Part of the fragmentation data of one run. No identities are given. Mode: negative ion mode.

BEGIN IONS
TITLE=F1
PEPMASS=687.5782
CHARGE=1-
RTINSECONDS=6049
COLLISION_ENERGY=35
432.146 57
493.517 57
536.887 89
625.634 70
627.895 95
641.651 131
642.716 999
643.626 62
644.654 122
645.888 57
654.273 56
670.458 304
671.619 149
672.660 123
END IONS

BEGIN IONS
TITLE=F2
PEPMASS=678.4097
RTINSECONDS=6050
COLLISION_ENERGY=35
561.940 56
589.870 54
614.338 67
615.591 372
616.701 264
617.983 67
619.458 81
631.718 255
633.662 589
634.620 320
641.508 104
642.661 96
659.611 999
660.710 397
END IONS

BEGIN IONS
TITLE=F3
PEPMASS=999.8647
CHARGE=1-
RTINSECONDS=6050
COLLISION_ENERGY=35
490.913 63
557.487 78
669.320 62
741.645 136
802.260 69
842.926 87
861.382 76
918.269 69
958.558 50
960.168 58
961.519 71
979.056 42
981.537 999
982.633 484
END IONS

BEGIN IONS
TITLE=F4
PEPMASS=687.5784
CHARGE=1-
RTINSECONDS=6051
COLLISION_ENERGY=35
281.210 20
365.352 15
525.248 14
582.969 26
607.724 19
625.885 15
629.162 36
641.626 999
643.217 105
651.493 65
667.072 27
669.437 89
671.123 20
672.295 18
END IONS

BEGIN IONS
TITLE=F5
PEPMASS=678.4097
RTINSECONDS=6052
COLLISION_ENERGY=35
466.712 62
580.570 113
590.644 91
615.686 529
616.911 416
617.672 170
619.674 88
631.561 147
632.511 237
633.688 704
634.614 283
641.665 191
659.625 999
660.657 510
END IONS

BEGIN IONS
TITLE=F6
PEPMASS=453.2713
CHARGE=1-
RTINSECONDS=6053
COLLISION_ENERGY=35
351.436 13
389.452 12
391.450 95
393.382 15
395.360 20
407.285 999
408.369 17
409.416 60
417.221 15
435.263 278
END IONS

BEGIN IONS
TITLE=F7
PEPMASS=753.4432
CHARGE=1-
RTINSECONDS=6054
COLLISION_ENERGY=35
277.340 85
429.302 41
447.196 44
513.086 36
690.665 23
692.579 32
694.008 30
694.897 19
707.192 999
708.535 27
709.454 23
716.664 34
734.622 82
735.553 63
END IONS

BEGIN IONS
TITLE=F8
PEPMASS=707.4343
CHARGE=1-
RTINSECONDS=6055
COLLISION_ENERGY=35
211.189 331
279.214 999
429.205 307
445.281 140
447.302 275
513.185 115
644.627 85
645.595 61
647.160 65
649.642 67
662.681 76
663.642 93
688.712 220
689.598 255
END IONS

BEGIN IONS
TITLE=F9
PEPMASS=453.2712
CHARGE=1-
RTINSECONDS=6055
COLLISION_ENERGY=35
351.344 13
357.342 11
379.332 11
389.441 15
390.800 19
393.463 26
395.337 31
407.343 999
409.385 76
417.441 25
434.814 49
435.432 263
END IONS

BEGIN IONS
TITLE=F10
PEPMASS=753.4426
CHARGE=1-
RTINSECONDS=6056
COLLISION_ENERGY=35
277.184 83
429.235 67
535.700 35
655.603 25
663.610 40
689.215 26
691.568 40
693.135 40
707.239 999
709.608 66
716.747 79
721.510 28
734.700 131
735.588 87
END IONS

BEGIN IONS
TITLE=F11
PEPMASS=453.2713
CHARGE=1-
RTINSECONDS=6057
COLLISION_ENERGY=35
351.410 13
379.435 12
391.383 109
393.479 17
395.328 30
407.327 999
409.413 58
417.345 18
435.396 259
END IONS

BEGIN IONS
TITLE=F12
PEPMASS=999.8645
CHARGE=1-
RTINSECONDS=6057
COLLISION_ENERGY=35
299.215 42
493.143 58
748.429 71
787.405 74
901.516 32
956.769 50
958.938 105
963.644 78
967.619 127
981.485 999
982.556 442
983.167 62
END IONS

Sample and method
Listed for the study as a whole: Petroselinum crispum, blank sample
Mass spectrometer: LTQ-FT (Thermo Fisher Scientific)
Sample: cultivar: Paramount; tissue: shoot; treatment: greenhouse grown; organism: Petroselinum crispum
Dataset: LC-MS analysis of parsley
